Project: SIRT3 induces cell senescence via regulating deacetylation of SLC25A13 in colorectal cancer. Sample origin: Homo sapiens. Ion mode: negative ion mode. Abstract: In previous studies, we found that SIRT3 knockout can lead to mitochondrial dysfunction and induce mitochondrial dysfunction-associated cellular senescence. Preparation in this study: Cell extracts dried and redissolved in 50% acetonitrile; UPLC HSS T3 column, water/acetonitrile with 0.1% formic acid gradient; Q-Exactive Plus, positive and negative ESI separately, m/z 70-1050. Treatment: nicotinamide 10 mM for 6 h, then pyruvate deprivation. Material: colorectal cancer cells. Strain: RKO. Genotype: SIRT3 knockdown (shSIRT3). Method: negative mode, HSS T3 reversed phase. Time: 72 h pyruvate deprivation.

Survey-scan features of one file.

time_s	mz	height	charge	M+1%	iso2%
330	707.067	2.0e5	-	-	-
330	696.036	1.9e5	-	-	-
331	304.060	1.0e6	1	12	-
331	611.184	3.5e5	-	-	-
331	336.049	2.9e5	-	-	-
331	305.085	2.9e5	-	-	-
331	321.062	2.0e5	-	-	-
332	101.022	1.9e6	-	-	-
332	709.118	3.4e5	1	31	-
332	701.037	3.1e5	-	-	-
332	370.055	2.3e5	-	-	-
332	290.098	2.1e5	-	-	-
332	703.038	2.0e5	-	-	-
332	649.592	1.9e5	1	54	-
333	96.968	2.0e6	-	-	-
333	634.127	6.8e5	-	-	-
333	706.064	5.1e5	-	-	-
333	665.558	4.0e5	-	-	-
333	615.142	3.6e5	1	30	-
333	662.058	2.9e5	2	44	-
333	650.093	2.8e5	-	-	-
333	305.044	2.8e5	-	-	-
333	127.038	2.2e5	-	-	-
333	152.787	2.1e5	-	-	-
333	663.558	2.0e5	-	-	-
334	648.589	2.6e5	-	-	-
335	96.836	2.6e5	-	-	-
339	129.017	9.1e5	-	-	-
339	119.033	3.9e5	-	-	-
339	211.872	2.5e5	-	-	-
339	122.031	2.1e5	-	-	-
341	96.968	1.9e6	-	-	-
341	160.840	5.4e5	-	-	-
341	262.128	4.6e5	-	-	-
342	162.837	4.9e5	-	-	-
343	214.878	1.7e6	-	-	-
343	187.859	1.4e6	-	-	-
343	103.918	1.2e6	-	-	-
343	189.856	8.3e5	-	-	-
344	321.048	1.1e6	-	-	-
344	224.907	4.5e5	-	-	-
344	308.863	2.3e5	-	-	-
345	197.888	4.5e5	-	-	-
348	199.803	5.6e5	-	-	-
352	216.875	5.4e5	-	-	-
353	224.825	2.3e5	-	-	-
353	92.927	2.1e5	-	-	-
354	297.826	2.4e5	-	-	-
356	307.855	1.3e6	-	-	-
357	197.806	1.2e6	-	-	-
359	134.045	1.9e6	-	-	-
368	101.023	1.9e6	-	-	-
370	283.080	2.0e5	-	-	-
371	382.008	8.2e5	1	15	-
371	372.078	5.7e5	1	19	-
371	427.005	4.1e5	1	33	-
371	350.070	3.8e5	-	-	-
371	430.013	2.5e5	-	-	-
371	160.060	2.0e5	-	-	-
371	232.901	2.0e5	-	-	-
372	150.040	2.3e5	-	-	-
372	381.000	2.0e5	-	-	-
373	345.079	9.6e5	1	10	-
373	423.011	2.0e5	-	-	-
378	256.093	3.2e5	-	-	-
380	101.023	1.9e6	-	-	-
380	105.934	3.2e5	-	-	-
383	134.045	1.9e6	-	-	-
385	85.028	2.0e5	-	-	-
386	399.107	6.2e5	1	14	-
387	324.844	2.1e5	-	-	-
387	482.029	2.0e5	-	-	-
387	483.037	1.9e5	-	-	-
388	513.094	3.4e5	-	-	-
393	101.023	2.1e6	-	-	-
393	134.045	1.9e6	-	-	-
393	91.002	1.1e6	-	-	-
396	263.043	7.8e5	1	12	35
396	353.928	3.5e5	-	-	-
396	387.907	3.5e5	-	-	-
396	389.904	3.4e5	-	-	-
397	184.060	5.8e5	1	11	-
398	96.968	1.8e6	-	-	-
398	361.960	4.7e5	1	13	38
398	257.077	3.0e5	-	-	-
398	134.893	2.1e5	-	-	-
398	146.922	2.1e5	-	-	-
399	101.023	1.9e6	-	-	-
399	371.988	1.3e6	1	13	-
399	351.931	7.0e5	-	-	-
399	188.911	4.0e5	-	-	-
399	367.994	2.9e5	-	-	-
399	388.978	2.3e5	-	-	-
399	317.061	1.8e5	-	-	-
400	290.062	1.3e6	1	11	-
401	87.923	3.8e5	-	-	-
401	378.949	2.0e5	-	-	-
402	237.087	2.0e5	-	-	-
403	189.930	4.4e5	-	-	-
403	823.150	2.1e5	-	-	-
404	242.066	7.2e5	-	-	-
405	78.917	2.1e5	-	-	-
406	134.045	2.0e6	-	-	-
406	192.927	1.2e6	-	-	-
406	115.919	4.8e5	-	-	-
406	104.926	3.3e5	-	-	-
407	248.921	3.2e5	-	-	-
411	153.054	3.9e5	-	-	-
413	229.915	3.2e5	-	-	-
414	195.809	9.9e5	-	-	-
414	99.924	4.8e5	-	-	-
415	222.828	2.8e5	-	-	-
416	241.898	1.1e6	-	-	-
416	245.893	3.3e5	-	-	-
416	229.936	2.4e5	-	-	-
421	194.923	4.8e5	-	-	-
423	103.918	1.4e6	-	-	-
423	143.069	2.6e5	-	-	-
424	348.858	8.2e5	-	-	-
424	243.898	8.0e5	-	-	-
424	231.893	5.0e5	-	-	-
424	178.976	2.5e5	-	-	-
424	232.857	2.1e5	-	-	-
425	362.874	4.6e5	-	-	-
425	324.857	2.0e5	-	-	-
425	364.117	2.0e5	-	-	-
426	205.934	3.4e5	-	-	-
427	309.855	5.3e5	-	-	-
429	224.920	5.5e5	-	-	-
430	252.915	6.4e5	-	-	-
430	90.932	4.9e5	-	-	-
430	411.071	4.2e5	2	32	-
430	89.924	3.3e5	-	-	-
430	311.851	2.1e5	-	-	-
430	157.085	2.0e5	-	-	-
430	320.863	2.0e5	-	-	-
430	209.065	1.9e5	-	-	-
431	187.940	5.2e5	-	-	-
431	232.930	4.3e5	-	-	-
433	274.858	2.3e5	-	-	-
433	321.871	1.9e5	-	-	-
435	242.886	2.5e5	-	-	-
437	101.023	2.1e6	-	-	-
438	134.045	2.0e6	-	-	-
442	131.033	1.0e6	-	-	-
443	179.935	3.2e5	-	-	-
445	146.964	2.2e6	-	-	-
445	132.866	9.7e5	-	-	-
446	260.915	3.9e5	-	-	-
446	416.845	2.6e5	-	-	-
447	303.912	3.6e5	-	-	-
447	328.902	2.6e5	-	-	-
448	180.971	7.5e5	-	-	-
448	326.902	5.4e5	-	-	-
448	248.959	4.1e5	-	-	-
449	101.023	2.0e6	-	-	-
449	258.915	8.9e5	-	-	-
449	371.899	3.8e5	-	-	-
449	362.101	3.7e5	-	-	-
449	136.861	2.7e5	-	-	-
449	394.889	2.6e5	-	-	-
449	420.840	2.4e5	-	-	-
449	316.946	2.1e5	-	-	-
450	200.964	1.0e6	-	-	-
450	134.863	5.5e5	-	-	-
450	156.974	4.5e5	-	-	-
450	275.917	3.4e5	-	-	-
450	110.968	2.0e5	-	-	-
451	129.974	8.9e5	-	-	-
451	299.918	8.4e5	1	11	-
451	375.842	3.1e5	-	-	-
452	101.023	1.9e6	-	-	-
452	103.918	1.2e6	-	-	-
457	214.878	5.9e5	-	-	-
458	241.898	1.8e5	-	-	-
461	171.065	3.1e5	-	-	-
462	196.893	2.9e5	-	-	-
462	199.898	2.4e5	-	-	-
463	101.023	2.0e6	-	-	-
463	102.955	4.0e5	-	-	-
463	164.955	3.7e5	-	-	-
463	171.005	2.1e5	-	-	-
464	78.957	1.7e6	-	-	-
464	186.963	2.0e5	-	-	-
466	122.023	1.1e6	-	-	-
466	115.038	6.7e5	-	-	-
466	131.069	2.4e5	-	-	-
468	207.835	2.1e6	-	-	-
468	197.901	7.7e5	-	-	-
468	209.832	6.3e5	-	-	-
468	160.840	5.8e5	-	-	-
468	122.892	5.7e5	-	-	-
468	189.869	2.4e5	-	-	-
469	205.838	2.1e6	-	-	-
469	241.891	4.4e5	-	-	-
469	187.872	3.8e5	-	-	-
469	201.800	3.8e5	-	-	-
469	159.858	2.1e5	-	-	-
469	170.869	1.9e5	-	-	-
471	259.021	2.5e5	-	-	-
473	157.861	3.2e5	-	-	-
473	297.826	2.3e5	-	-	-
473	224.825	2.0e5	-	-	-
474	222.828	2.2e5	-	-	-
477	219.861	1.9e5	-	-	-
478	225.896	1.3e6	-	-	-
478	131.033	9.3e5	-	-	-
480	215.867	1.6e6	-	-	-
480	217.864	9.9e5	-	-	-
480	178.049	2.2e5	-	-	-
481	201.112	2.0e5	-	-	-
482	411.010	8.1e5	1	18	-
482	233.929	6.1e5	-	-	-
482	227.893	4.7e5	-	-	-
482	90.990	2.7e5	-	-	-
482	116.981	2.2e5	-	-	-
483	606.072	1.2e6	1	21	-
483	124.999	1.9e5	-	-	-
484	302.065	9.8e5	-	-	-
484	329.083	7.0e5	-	-	-
485	330.068	2.3e6	-	-	-
485	586.140	2.2e6	-	-	-
485	477.164	1.8e6	-	-	-
485	473.144	1.7e6	-	-	-
485	483.219	1.5e6	-	-	-
485	337.043	1.5e6	-	-	-
485	610.112	1.5e6	-	-	-
485	271.067	1.4e6	-	-	-
485	653.153	1.4e6	1	29	-
485	628.169	1.4e6	-	-	-
485	630.129	1.3e6	-	-	-
485	298.078	1.2e6	-	-	-
485	338.065	1.2e6	-	-	-
485	651.095	1.1e6	-	-	-
485	683.162	1.1e6	-	-	-
485	373.062	1.0e6	-	-	-
485	740.185	9.9e5	-	-	-
485	346.054	9.7e5	-	-	-
485	446.096	9.5e5	-	-	-
485	178.072	8.9e5	-	-	-
485	133.013	8.4e5	-	-	-
485	90.026	8.1e5	-	-	-
485	191.018	7.9e5	-	-	-
485	356.083	7.5e5	-	-	-
485	299.062	6.3e5	-	-	-
485	418.091	6.0e5	-	-	-
485	304.060	5.5e5	-	-	-
485	628.067	5.4e5	-	-	-
485	426.559	5.4e5	-	-	-
485	439.023	5.2e5	-	-	-
485	265.056	5.0e5	-	-	-
485	667.168	4.6e5	-	-	-
485	386.093	3.2e5	-	-	-
485	205.034	2.7e5	-	-	-
486	151.024	2.2e6	-	-	-
486	303.049	2.1e6	-	-	-
486	642.083	1.9e6	1	19	-
486	549.086	1.9e6	-	-	-
486	367.099	1.9e6	-	-	-
486	572.112	1.9e6	-	-	-
486	464.096	1.9e6	-	-	-
486	328.044	1.9e6	-	-	-
486	358.090	1.9e6	-	-	-
486	376.065	1.8e6	-	-	-
486	664.116	1.7e6	-	-	-
486	497.100	1.6e6	-	-	-
486	579.189	1.5e6	-	-	-
486	697.178	1.4e6	-	-	-
486	321.048	1.3e6	-	-	-
486	595.140	1.3e6	1	38	-
486	773.194	1.3e6	-	-	-
486	382.073	1.3e6	-	-	-
486	479.144	1.3e6	-	-	-
486	243.061	1.3e6	-	-	-
486	433.138	1.2e6	-	-	-
486	817.259	1.2e6	-	-	-
486	320.057	1.2e6	-	-	-
486	507.138	1.1e6	-	-	-
486	707.163	1.1e6	1	31	-
486	354.104	1.1e6	-	-	-
486	352.088	1.1e6	-	-	-
486	449.132	1.1e6	-	-	-
486	579.144	1.0e6	-	-	-
486	479.125	1.0e6	-	-	-
486	645.140	9.5e5	-	-	-
486	289.139	9.4e5	-	-	-
486	305.046	9.3e5	-	-	-
486	463.079	9.0e5	-	-	-
486	548.101	8.9e5	-	-	-
486	562.117	8.8e5	-	-	-
486	380.060	8.6e5	-	-	-
486	613.158	8.2e5	-	-	-
486	363.033	7.8e5	-	-	-
486	289.067	7.8e5	-	-	-
486	652.077	7.7e5	-	-	-
486	588.137	7.6e5	-	-	-
486	332.145	7.3e5	-	-	-
486	532.106	6.7e5	-	-	-
486	365.048	6.7e5	-	-	-
486	544.188	6.2e5	-	-	-
486	298.068	6.1e5	-	-	-
486	470.224	5.2e5	-	-	-
486	588.107	4.9e5	-	-	-
486	103.002	4.6e5	-	-	-
486	628.131	3.9e5	-	-	-
486	390.096	3.9e5	-	-	-
486	563.150	3.9e5	-	-	-
486	311.036	3.8e5	-	-	-
486	629.051	3.4e5	-	-	-
486	691.100	3.4e5	-	-	-
486	280.067	3.4e5	-	-	-
486	351.034	3.3e5	-	-	-
487	399.152	2.2e6	-	-	-
487	530.083	2.1e6	-	-	-
487	459.117	2.1e6	-	-	-
487	564.178	1.9e6	-	-	-
487	217.034	1.9e6	-	-	-
487	88.002	1.7e6	-	-	-
487	530.127	1.7e6	-	-	-
487	495.099	1.6e6	2	56	-
487	491.180	1.4e6	-	-	-
487	341.038	1.3e6	-	-	-
487	360.140	1.1e6	-	-	-
487	420.107	1.1e6	-	-	-
487	612.260	9.8e5	-	-	-
487	114.018	9.6e5	-	-	-
487	412.135	9.3e5	-	-	-
487	488.144	9.2e5	-	-	-
487	458.178	8.7e5	-	-	-
487	295.092	8.4e5	-	-	-
487	330.129	7.7e5	-	-	-
487	599.228	6.9e5	2	63	-
487	327.067	6.3e5	-	-	-
487	974.390	6.1e5	-	-	-
487	568.109	6.1e5	-	-	-
487	342.104	5.9e5	-	-	-
487	448.101	5.8e5	-	-	-
487	335.060	5.7e5	-	-	-
487	585.214	5.6e5	-	-	-
487	272.088	4.9e5	-	-	-
487	643.066	4.4e5	-	-	-
487	883.190	3.6e5	-	-	-
487	247.048	3.1e5	-	-	-
488	566.121	2.3e6	1	25	-
488	374.085	1.9e6	-	-	-
488	411.025	1.8e6	-	-	-
488	295.050	1.5e6	-	-	-
488	390.081	1.3e6	-	-	-
488	531.138	1.2e6	-	-	-
488	602.124	1.1e6	-	-	-
488	358.124	1.0e6	-	-	-
488	279.097	8.1e5	-	-	-
488	436.101	8.0e5	-	-	-
488	350.071	7.8e5	-	-	-
488	447.153	6.2e5	-	-	-
488	349.106	5.8e5	-	-	-
488	388.171	5.1e5	-	-	-
488	386.119	3.7e5	-	-	-
488	118.013	2.7e5	-	-	-
488	376.117	2.3e6	1	14	-
488	509.162	2.3e6	-	-	-
488	184.060	2.2e6	-	-	-
488	406.090	2.1e6	-	-	-
488	214.071	2.1e6	-	-	-
488	100.002	2.0e6	-	-	-
488	376.047	1.7e6	-	-	-
488	202.107	1.7e6	-	-	-
488	302.134	1.3e6	-	-	-
488	440.575	1.3e6	-	-	-
488	489.128	1.2e6	-	-	-
488	196.060	1.2e6	-	-	-
488	561.538	1.1e6	2	51	-
488	321.111	1.0e6	-	-	-
488	342.093	9.4e5	-	-	-
488	264.054	8.4e5	-	-	-
488	327.048	8.3e5	-	-	-
488	450.117	8.1e5	-	-	-
488	352.114	6.4e5	-	-	-
488	216.050	6.1e5	-	-	-
488	317.134	6.0e5	-	-	-
488	416.582	5.9e5	-	-	-
488	96.836	5.6e5	-	-	-
488	428.588	5.4e5	-	-	-
488	198.076	5.0e5	-	-	-
488	322.032	4.8e5	-	-	-
488	301.103	4.2e5	-	-	-
488	189.039	3.9e5	-	-	-
488	188.055	3.8e5	-	-	-
488	300.119	3.4e5	-	-	-
488	336.049	3.4e5	-	-	-
488	166.049	2.5e5	-	-	-
488	75.007	2.3e5	-	-	-
488	171.039	2.1e5	-	-	-
489	326.098	2.3e6	-	-	-
489	310.001	2.0e6	-	-	-
489	481.105	1.8e6	-	-	-
489	293.113	1.7e6	-	-	-
489	382.099	1.5e6	-	-	-
489	339.058	1.5e6	-	-	-
489	98.023	1.3e6	-	-	-
